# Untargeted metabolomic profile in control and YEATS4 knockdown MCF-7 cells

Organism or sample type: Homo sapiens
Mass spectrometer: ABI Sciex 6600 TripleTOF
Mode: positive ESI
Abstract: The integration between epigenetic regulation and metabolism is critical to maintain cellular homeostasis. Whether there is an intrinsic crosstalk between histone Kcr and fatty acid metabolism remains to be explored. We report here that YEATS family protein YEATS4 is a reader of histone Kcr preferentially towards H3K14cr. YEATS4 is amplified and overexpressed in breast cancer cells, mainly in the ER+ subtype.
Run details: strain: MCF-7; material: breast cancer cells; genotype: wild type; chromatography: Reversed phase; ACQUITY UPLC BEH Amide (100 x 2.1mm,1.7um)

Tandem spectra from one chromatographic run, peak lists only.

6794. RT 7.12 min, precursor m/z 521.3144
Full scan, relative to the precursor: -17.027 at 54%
# DOMINANT (> 33 %)
84.0856, 97.0312, 112.0265, 129.0997, 139.9950, 147.1205, 171.0641, 186.0275, 189.0954, 207.1573, 211.0816, 213.0689, 215.1067, 228.1820, 230.9865, 243.0477, 274.8592, 277.0584

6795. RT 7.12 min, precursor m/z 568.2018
# DOMINANT (> 33 %)
177.0359, 231.0548, 421.1036, 550.1477
# INTERMEDIATE (8–33 %)
211.0796, 235.0216, 243.0543, 245.0720, 306.0863, 346.0756, 475.1104
# MINOR (≤ 8 %)
130.0531, 136.0441, 193.0662, 271.0259, 288.0760, 318.0647, 487.1107

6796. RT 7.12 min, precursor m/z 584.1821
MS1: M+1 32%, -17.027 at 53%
# DOMINANT (> 33 %)
97.0312, 405.0320, 421.1007, 568.1924, 584.1821
# INTERMEDIATE (8–33 %)
71.9484, 136.0441, 168.0119, 177.0471, 184.9346, 193.0838, 213.1181, 220.2676, 231.0570, 288.0760, 292.9939, 475.1104, 550.1477

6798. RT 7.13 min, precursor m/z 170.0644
# DOMINANT (> 33 %)
72.0844, 124.0889
# INTERMEDIATE (8–33 %)
70.0678, 83.0629, 96.0700
# MINOR (≤ 8 %)
42.0360, 44.0514, 56.0503, 57.0585, 67.0449, 68.0498, 80.0513, 81.0464, 95.0644, 97.0796, 107.0668, 109.0815, 125.0740

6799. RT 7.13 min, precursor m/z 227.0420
# DOMINANT (> 33 %)
70.0690, 72.0832, 84.9966, 96.0700, 97.0755, 110.0790, 124.0873, 145.0092, 210.0781
# INTERMEDIATE (8–33 %)
57.0617, 63.0778, 68.0498, 78.0359, 79.0547, 93.0540, 95.0740, 103.0067, 109.0786

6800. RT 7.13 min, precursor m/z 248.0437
# DOMINANT (> 33 %)
72.0820
# INTERMEDIATE (8–33 %)
137.0655
# MINOR (≤ 8 %)
43.0203, 44.0533, 55.0177, 56.0524, 57.0331, 67.0564, 70.0655, 84.0456, 97.0284, 98.9859, 102.0575, 124.0889, 129.1076, 132.0108, 136.0670, 150.0636

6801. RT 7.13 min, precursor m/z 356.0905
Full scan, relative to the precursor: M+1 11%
# DOMINANT (> 33 %)
76.0401, 84.0456, 124.0090, 130.0530, 181.0354, 227.0412
# INTERMEDIATE (8–33 %)
156.0723, 173.0956, 190.0240, 209.0284, 218.0206, 235.0452, 281.0539, 293.0587, 339.0602
# MINOR (≤ 8 %)
145.0651, 236.0352, 287.9185

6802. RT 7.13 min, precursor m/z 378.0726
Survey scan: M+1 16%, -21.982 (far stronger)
# DOMINANT (> 33 %)
70.0667, 124.0075, 145.9891, 181.0316, 218.0206, 231.0162, 249.0191, 278.0837
# INTERMEDIATE (8–33 %)
76.0414, 84.0804, 98.0263, 110.0760, 129.1060, 130.0530, 135.0868, 156.0846, 167.0477, 177.0713

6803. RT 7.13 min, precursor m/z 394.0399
# DOMINANT (> 33 %)
70.0667, 95.8594, 96.0480, 98.0221, 100.0781, 122.0776, 123.0562, 137.0524, 145.9857, 147.0949, 175.9491, 194.0867, 203.0573, 208.1982, 223.1237, 229.0084, 242.0320, 261.0230

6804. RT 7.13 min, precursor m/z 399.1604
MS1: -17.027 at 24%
# DOMINANT (> 33 %)
136.0654, 250.1025
# INTERMEDIATE (8–33 %)
97.0284, 100.0767, 102.0547, 145.0397, 182.9712, 253.1097, 298.1036, 302.1574, 340.9155
# MINOR (≤ 8 %)
46.0368, 56.0524, 69.0353, 70.0714, 71.0879, 74.0678, 75.0300

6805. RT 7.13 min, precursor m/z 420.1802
# DOMINANT (> 33 %)
104.1094, 258.1180
# INTERMEDIATE (8–33 %)
97.0312, 136.0719, 250.0981, 420.1752
# MINOR (≤ 8 %)
57.0447, 60.9651, 70.0655, 71.0950, 85.1028, 97.8691, 102.0618, 123.0609, 130.0498, 149.0358, 162.0255, 178.0582

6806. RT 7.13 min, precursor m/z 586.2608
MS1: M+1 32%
# DOMINANT (> 33 %)
180.0912
# MINOR (≤ 8 %)
64.9363, 71.9663, 131.9333, 151.1657, 156.0864, 179.0516, 180.9522, 182.1414, 258.1225, 285.1399, 299.1333, 318.9473, 325.2199, 472.0060, 488.0537, 493.9424, 524.0895

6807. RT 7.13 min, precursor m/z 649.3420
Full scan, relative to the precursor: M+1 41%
# DOMINANT (> 33 %)
649.3383
# INTERMEDIATE (8–33 %)
43.9107, 180.0968, 324.0526, 348.0809
# MINOR (≤ 8 %)
75.9838, 86.0962, 97.0298, 136.0637, 157.9072, 212.9990, 241.9533, 248.1505, 257.3171, 266.9437, 319.9797, 342.3754, 344.0495

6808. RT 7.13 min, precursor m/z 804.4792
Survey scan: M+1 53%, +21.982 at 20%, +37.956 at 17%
# DOMINANT (> 33 %)
804.4672
# INTERMEDIATE (8–33 %)
649.3527
# MINOR (≤ 8 %)
136.0686, 177.0844, 190.2392, 223.0817, 335.8383, 389.1370, 469.4721, 582.0234, 582.3116, 582.6067, 583.0240, 587.7640, 632.3295, 734.3443, 787.4460, 801.9579

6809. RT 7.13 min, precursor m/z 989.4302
# DOMINANT (> 33 %)
70.0655, 120.0873, 286.1851, 343.2159, 344.2190, 442.2773, 513.3127, 804.4911
# INTERMEDIATE (8–33 %)
268.1759, 324.2246, 373.2101, 413.2298, 420.9274, 514.3130, 519.9986, 562.3214, 566.0868, 574.2278

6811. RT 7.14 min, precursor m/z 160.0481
# DOMINANT (> 33 %)
58.9962, 86.0089, 100.0810, 114.0391
# INTERMEDIATE (8–33 %)
44.0561, 46.9953, 56.0535, 61.0134, 68.0510, 70.9979, 76.0193, 80.0626, 81.0769, 84.0405, 85.0161, 87.0377, 88.0225, 96.0481

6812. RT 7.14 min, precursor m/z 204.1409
# DOMINANT (> 33 %)
84.0843
# INTERMEDIATE (8–33 %)
43.0194, 69.0341, 70.0691, 81.0351, 85.0290, 96.0467, 98.0639, 114.0406, 126.0599, 138.0546, 144.0733
# MINOR (≤ 8 %)
55.0552, 56.0524, 60.0468, 68.0498, 71.0548, 72.0474

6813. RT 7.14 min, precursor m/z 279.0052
# DOMINANT (> 33 %)
149.0291
# INTERMEDIATE (8–33 %)
57.0703, 201.0538
# MINOR (≤ 8 %)
41.0406, 65.0406, 70.0667, 73.0301, 81.0376, 84.0831, 95.0069, 97.0354, 98.9776, 121.0318, 130.0515, 145.9620, 177.9477, 191.9742, 196.9737

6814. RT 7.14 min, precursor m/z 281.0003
# DOMINANT (> 33 %)
147.9536, 149.0274
# INTERMEDIATE (8–33 %)
57.0724, 58.0672, 60.0501, 70.0667, 72.0772, 82.0656, 84.0431, 98.0472, 104.0521, 117.0666, 125.0489, 127.0876, 136.0638, 150.0344, 179.9424, 263.2029

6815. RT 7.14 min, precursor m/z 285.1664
# DOMINANT (> 33 %)
70.0655, 136.0884
# INTERMEDIATE (8–33 %)
71.0761, 82.0644, 83.0630, 84.0586, 85.0433, 98.0612, 109.0523, 110.0776, 111.0781, 114.8390, 119.0670, 126.0630, 127.0638, 139.0704, 153.1229, 206.0322

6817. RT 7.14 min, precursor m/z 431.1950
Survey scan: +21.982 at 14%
# DOMINANT (> 33 %)
70.0667, 284.1324
# INTERMEDIATE (8–33 %)
60.0566, 141.1080, 155.0838, 158.0981, 175.1263, 186.1253, 187.0813, 227.1070, 241.0886, 256.1464, 259.1013, 277.1122, 287.1442, 304.1837, 344.1723, 360.1401

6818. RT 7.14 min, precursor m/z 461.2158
# DOMINANT (> 33 %)
70.0691, 112.0980, 136.0671, 152.0622, 154.0599, 166.0684, 175.1226, 185.1200, 199.1196, 200.0587, 203.0755, 213.0915, 218.1287, 223.0567, 227.1091, 269.1459, 304.1837, 360.1481

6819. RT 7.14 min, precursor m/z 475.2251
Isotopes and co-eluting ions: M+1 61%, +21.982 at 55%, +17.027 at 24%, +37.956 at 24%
# DOMINANT (> 33 %)
304.1690, 374.1748, 475.2269
# INTERMEDIATE (8–33 %)
70.0644, 74.0582, 102.0590, 110.0776, 112.0920, 123.0438, 128.9321, 153.1003, 158.0910, 171.1193, 175.1300, 199.1136, 259.1126, 269.1390, 461.2053

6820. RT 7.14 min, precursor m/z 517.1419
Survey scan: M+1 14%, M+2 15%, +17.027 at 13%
# DOMINANT (> 33 %)
136.0655, 348.0812
# INTERMEDIATE (8–33 %)
170.0602, 314.1767
# MINOR (≤ 8 %)
40.0340, 70.0714, 72.0832, 129.1029, 175.1244, 179.0499, 182.0979, 217.1273, 241.1017, 339.0397, 346.1514, 362.0522, 364.1062, 374.1775

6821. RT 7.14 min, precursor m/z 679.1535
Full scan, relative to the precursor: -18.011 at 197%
# DOMINANT (> 33 %)
123.0594, 136.0589, 247.1069, 348.0995, 378.0751, 415.0491, 428.0652, 500.0711, 522.0745, 539.0854, 540.0778, 661.3370, 662.1324
# INTERMEDIATE (8–33 %)
47.0300, 92.0738, 97.0340, 191.0757, 194.8120

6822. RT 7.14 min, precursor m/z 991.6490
# DOMINANT (> 33 %)
86.0976, 272.1701, 286.1900, 324.0630, 343.2057, 415.0548, 442.2895, 470.2401, 497.2874, 568.3365, 689.3183, 760.8734, 770.3734, 836.2254, 853.4429
# INTERMEDIATE (8–33 %)
93.1287, 226.1254, 240.1729

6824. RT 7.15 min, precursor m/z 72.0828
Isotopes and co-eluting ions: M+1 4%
# DOMINANT (> 33 %)
42.0370, 44.0506
# INTERMEDIATE (8–33 %)
40.9498, 43.0379, 48.9803, 52.0352, 54.9427, 55.0521, 55.6890, 55.7897, 56.0514, 56.4540, 56.6009, 56.9779, 57.3594, 57.6418, 58.2677, 72.0856

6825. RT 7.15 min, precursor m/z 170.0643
# DOMINANT (> 33 %)
72.0820
# INTERMEDIATE (8–33 %)
70.0656, 83.0617, 124.0906
# MINOR (≤ 8 %)
42.0351, 44.0506, 56.0503, 57.0586, 68.0498, 81.0465, 95.0631, 96.0701, 97.0756, 109.0772

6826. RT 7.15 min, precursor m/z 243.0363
# DOMINANT (> 33 %)
72.0808
# INTERMEDIATE (8–33 %)
56.0524, 70.0679, 83.0642, 95.0631, 96.0701, 100.9815, 107.0640, 109.0816, 110.0673, 112.0519, 124.0859, 139.0919
# MINOR (≤ 8 %)
43.0185, 45.0212, 81.0351, 82.0529, 84.0496

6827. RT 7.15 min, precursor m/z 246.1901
# DOMINANT (> 33 %)
84.0818, 130.0884, 246.1910
# INTERMEDIATE (8–33 %)
60.0817, 67.0542, 70.0667, 86.0989, 132.0804, 136.0655, 141.1080, 187.1160, 189.1709, 197.1296, 211.1511
# MINOR (≤ 8 %)
43.0240, 69.0692, 74.0243, 81.0705

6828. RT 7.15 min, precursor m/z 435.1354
# DOMINANT (> 33 %)
76.0230, 126.0583, 130.0932, 162.0293, 168.0739, 179.0518, 233.0673, 280.1314, 284.0615, 308.0984, 394.0291
# INTERMEDIATE (8–33 %)
60.0392, 84.0818, 86.1015, 102.0477, 142.0361, 144.0177, 187.0813

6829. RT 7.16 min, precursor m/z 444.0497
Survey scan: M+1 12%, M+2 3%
# DOMINANT (> 33 %)
152.0605
# MINOR (≤ 8 %)
97.0299, 135.0331

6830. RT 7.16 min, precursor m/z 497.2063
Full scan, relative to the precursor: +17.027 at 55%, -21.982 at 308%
# DOMINANT (> 33 %)
152.0622, 497.2060
# INTERMEDIATE (8–33 %)
70.0691, 97.0313, 176.1544, 453.1822
# MINOR (≤ 8 %)
40.9776, 56.0661, 123.0595, 135.0412, 136.0606, 139.9269, 154.0094, 158.0292, 167.0715, 206.7571, 226.1465, 235.0389

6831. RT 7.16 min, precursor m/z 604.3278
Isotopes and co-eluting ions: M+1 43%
# DOMINANT (> 33 %)
604.3295
# INTERMEDIATE (8–33 %)
328.1388, 359.2154, 497.1935, 542.1277
# MINOR (≤ 8 %)
136.8190, 157.1506, 286.2448, 362.1673, 369.1518, 393.3460, 397.4371, 398.8196, 433.1747, 440.9044, 488.2219, 497.3094, 502.9793

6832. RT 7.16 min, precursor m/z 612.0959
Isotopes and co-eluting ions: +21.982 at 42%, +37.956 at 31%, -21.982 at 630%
# DOMINANT (> 33 %)
174.0437, 296.9622, 314.9694, 466.0349
# INTERMEDIATE (8–33 %)
177.8746, 200.9303, 221.0902, 227.1092, 357.0770, 540.3327, 550.1479, 594.1224, 604.3433
# MINOR (≤ 8 %)
156.0848, 177.0490, 183.9345, 189.0278, 194.8768

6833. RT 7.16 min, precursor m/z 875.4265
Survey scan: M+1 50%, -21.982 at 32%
# DOMINANT (> 33 %)
875.4247
# INTERMEDIATE (8–33 %)
48.0737, 278.8908, 281.0589, 307.3219, 314.9794, 335.4112, 357.0743, 466.0440, 524.0707, 541.5879, 548.3594, 586.3514, 598.2505, 612.0966, 612.2391, 637.3797, 676.5232

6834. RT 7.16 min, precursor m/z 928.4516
# DOMINANT (> 33 %)
371.7864, 875.4580
# INTERMEDIATE (8–33 %)
43.0093, 78.0149, 86.8622, 183.0988, 271.7530, 329.9054, 368.7469, 374.1423, 454.4635, 457.2240, 480.6836, 594.1498, 722.4619, 753.4796, 760.4976, 847.8809

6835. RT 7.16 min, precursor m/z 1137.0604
# DOMINANT (> 33 %)
86.0989, 272.1678, 371.1689, 471.2404, 497.2812, 568.3433, 569.3221, 928.5672, 929.0897, 1134.5002, 1137.0579
# INTERMEDIATE (8–33 %)
120.0043, 246.1006, 273.1843, 295.1244, 371.4342, 372.1659, 373.2458

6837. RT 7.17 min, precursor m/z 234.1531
# DOMINANT (> 33 %)
84.0831, 111.0484, 123.0610
# INTERMEDIATE (8–33 %)
45.0354, 55.0573, 72.0820, 80.0501, 83.0489, 101.0648, 113.0672, 136.0540, 147.1172, 151.8716, 155.0786, 173.0883
# MINOR (≤ 8 %)
46.0483, 56.0535, 60.0468

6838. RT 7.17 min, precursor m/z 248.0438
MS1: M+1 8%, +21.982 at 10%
# DOMINANT (> 33 %)
72.0820
# MINOR (≤ 8 %)
42.0360, 44.0543, 56.0493, 57.0607, 70.0691, 74.0848, 81.0440, 84.0831, 97.0299, 98.9902, 100.0810, 123.0610, 136.0671, 137.0690, 150.0844, 155.0786, 186.0313

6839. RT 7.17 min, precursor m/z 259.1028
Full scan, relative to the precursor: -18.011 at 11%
# DOMINANT (> 33 %)
84.0470, 87.1007, 104.1094, 105.1128, 125.0033, 126.0062
# INTERMEDIATE (8–33 %)
45.0344, 52.0058, 57.0724, 61.0881, 71.0524, 72.0808, 80.9782, 86.0976, 98.9748, 130.0563, 167.0732, 185.0818

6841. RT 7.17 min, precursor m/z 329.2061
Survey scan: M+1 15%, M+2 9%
# DOMINANT (> 33 %)
70.0667, 98.9846, 175.1281
# INTERMEDIATE (8–33 %)
84.0483, 113.0747, 114.1022, 116.0757, 127.0892, 152.0864, 155.0838, 156.0742, 158.0999, 185.1143, 252.1427, 255.1599, 293.1768, 329.2038
# MINOR (≤ 8 %)
60.0458

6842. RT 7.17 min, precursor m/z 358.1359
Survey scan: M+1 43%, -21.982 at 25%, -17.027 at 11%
# DOMINANT (> 33 %)
123.0579, 143.0344, 238.0867, 243.1025, 341.1053, 358.1400
# INTERMEDIATE (8–33 %)
70.0632, 84.0470, 98.9902, 110.0702, 117.0103, 155.0488, 165.8747, 173.0902, 183.0341, 209.1017, 225.0974, 313.1214

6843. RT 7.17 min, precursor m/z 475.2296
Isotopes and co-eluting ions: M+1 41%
# DOMINANT (> 33 %)
71.0631, 73.8877, 84.0405, 102.0576, 105.9675, 123.0563, 129.1109, 129.9362, 155.0558, 158.0504, 170.0583, 171.1303, 171.9347, 199.1136, 227.1070, 259.0991, 304.1789, 374.1803

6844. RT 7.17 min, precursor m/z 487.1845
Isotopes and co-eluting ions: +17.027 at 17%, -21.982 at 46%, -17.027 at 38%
# DOMINANT (> 33 %)
74.0606, 97.0299, 110.0687, 115.1057, 123.0548, 184.0756, 188.0533, 189.0723, 202.0814, 243.1025, 267.0794, 326.1891, 358.1453, 367.1320, 386.0247, 416.2353, 470.1396, 470.2523

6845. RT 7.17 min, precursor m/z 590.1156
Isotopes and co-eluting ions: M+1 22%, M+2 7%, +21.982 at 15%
# DOMINANT (> 33 %)
152.0622, 444.0528
# INTERMEDIATE (8–33 %)
461.0966, 572.1321
# MINOR (≤ 8 %)
97.0312, 110.0392, 123.0548, 157.1664, 199.1156, 243.1069, 248.0998, 296.0909, 317.1581, 330.0892, 362.0496, 443.0819, 487.1852, 573.1411

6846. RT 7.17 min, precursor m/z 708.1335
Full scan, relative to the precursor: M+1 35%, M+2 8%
# DOMINANT (> 33 %)
428.0536, 524.0867, 542.0916
# INTERMEDIATE (8–33 %)
136.0704, 152.0622, 232.0857, 444.0557, 461.0876, 568.0585, 572.1254, 586.0689, 590.1656, 590.3260
# MINOR (≤ 8 %)
72.0808, 75.0703, 86.0989, 202.0474, 204.0902

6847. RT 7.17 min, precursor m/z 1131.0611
# DOMINANT (> 33 %)
272.1701, 470.2432, 488.2591, 497.2874, 568.3298, 1131.0708
# INTERMEDIATE (8–33 %)
226.1233, 371.1661, 389.1927, 489.2564, 498.2908, 569.3387, 699.3726, 927.5139
# MINOR (≤ 8 %)
70.0679, 118.0891, 273.1772, 432.2128

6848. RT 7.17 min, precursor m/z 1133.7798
# DOMINANT (> 33 %)
272.1701, 488.2528, 497.2937, 568.3265, 1131.2031, 1131.3497, 1131.4915, 1131.7799
# INTERMEDIATE (8–33 %)
226.1296, 273.1796, 371.1715, 470.2493, 471.2525, 498.3033, 569.3387, 699.3911, 927.5096, 1131.6285

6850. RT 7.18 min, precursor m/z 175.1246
# DOMINANT (> 33 %)
70.0667
# INTERMEDIATE (8–33 %)
60.0577
# MINOR (≤ 8 %)
42.0360, 43.0572, 56.0545, 58.9983, 68.0579, 71.0536, 72.0808, 74.0267, 84.0830, 86.0597, 88.0251, 101.0210, 112.0265, 116.0742, 129.0517, 130.1076

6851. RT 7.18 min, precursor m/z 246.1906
# DOMINANT (> 33 %)
84.0843, 130.0900, 246.1886
# INTERMEDIATE (8–33 %)
60.0838, 70.0690, 86.0989, 98.0625, 112.0771, 116.0727, 136.0687, 141.1030, 152.0760, 187.1197, 189.1649, 211.1490
# MINOR (≤ 8 %)
67.0564, 69.0738, 71.0524

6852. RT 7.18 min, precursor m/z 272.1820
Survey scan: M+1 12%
# DOMINANT (> 33 %)
70.0655, 116.0742
# INTERMEDIATE (8–33 %)
60.0566, 112.0860, 175.1243
# MINOR (≤ 8 %)
72.0820, 75.0276, 84.0817, 98.0653, 100.0796, 128.0717, 151.0535, 158.0980, 195.1220, 213.1304, 238.1278, 255.1486, 272.1793

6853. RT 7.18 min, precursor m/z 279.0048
# DOMINANT (> 33 %)
149.0290
# INTERMEDIATE (8–33 %)
57.0724, 201.0517
# MINOR (≤ 8 %)
41.0406, 65.0406, 69.0376, 70.0655, 81.0414, 84.0482, 85.0355, 86.0350, 93.0351, 98.0347, 98.9860, 121.0317, 130.0595, 145.9671, 177.9570

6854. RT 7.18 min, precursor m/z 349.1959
# DOMINANT (> 33 %)
136.0654, 137.0672
# INTERMEDIATE (8–33 %)
84.0457, 149.0256, 227.1260, 262.1642
# MINOR (≤ 8 %)
57.0713, 60.0446, 70.0679, 97.0298, 98.0333, 130.0563, 142.0360, 147.0864, 170.0363, 171.0806, 203.1135, 279.1042

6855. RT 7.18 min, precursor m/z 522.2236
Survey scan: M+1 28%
# DOMINANT (> 33 %)
85.0303, 127.0400, 136.0638, 145.0533, 163.0666
# INTERMEDIATE (8–33 %)
84.0457, 91.0437, 137.0689, 142.0360, 204.0981, 284.0921, 314.1442, 325.1339, 349.1989, 359.0261
# MINOR (≤ 8 %)
97.0354, 126.0567, 130.0515

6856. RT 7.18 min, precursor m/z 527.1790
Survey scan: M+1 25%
# DOMINANT (> 33 %)
527.1829
# MINOR (≤ 8 %)
70.0620, 84.0444, 101.0662, 136.0179, 145.0516, 163.0648, 185.1391, 209.9031, 212.1017, 213.0955, 225.1141, 230.1200, 286.9988, 305.0102, 347.1116, 365.1339, 502.7837

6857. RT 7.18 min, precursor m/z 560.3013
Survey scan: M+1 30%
# DOMINANT (> 33 %)
560.3005
# MINOR (≤ 8 %)
110.0657, 136.0671, 160.0158, 175.1243, 195.0827, 242.1217, 256.9454, 266.1385, 300.0043, 329.8822, 347.1011, 348.0732, 349.0965, 386.1930, 500.2595, 527.1732, 542.2648

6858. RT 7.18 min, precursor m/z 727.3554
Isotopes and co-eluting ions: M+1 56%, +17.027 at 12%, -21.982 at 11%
# DOMINANT (> 33 %)
560.3072, 727.3577
# INTERMEDIATE (8–33 %)
223.0797, 426.2235
# MINOR (≤ 8 %)
70.0667, 78.9174, 120.0889, 219.7568, 224.8359, 296.7658, 302.1380, 366.1658, 390.1025, 438.2141, 490.2577, 560.0245, 580.2788, 581.0035

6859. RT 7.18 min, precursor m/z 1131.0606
# DOMINANT (> 33 %)
226.1295, 272.1677, 470.2461, 488.2558, 497.2935, 568.3329, 1131.0751
# INTERMEDIATE (8–33 %)
297.1727, 371.1686, 389.1843, 471.2492, 489.2718, 498.3063, 569.3385, 699.3834, 700.3873, 727.3577, 1128.7839

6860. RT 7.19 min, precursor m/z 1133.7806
# DOMINANT (> 33 %)
272.1746, 470.2430, 488.2558, 568.3296, 1131.2026, 1131.3445, 1131.4957, 1131.6282, 1131.7747
# INTERMEDIATE (8–33 %)
226.1274, 273.1748, 471.2462, 489.2562, 497.2966, 498.2906, 569.3284, 699.3834
# MINOR (≤ 8 %)
371.1741
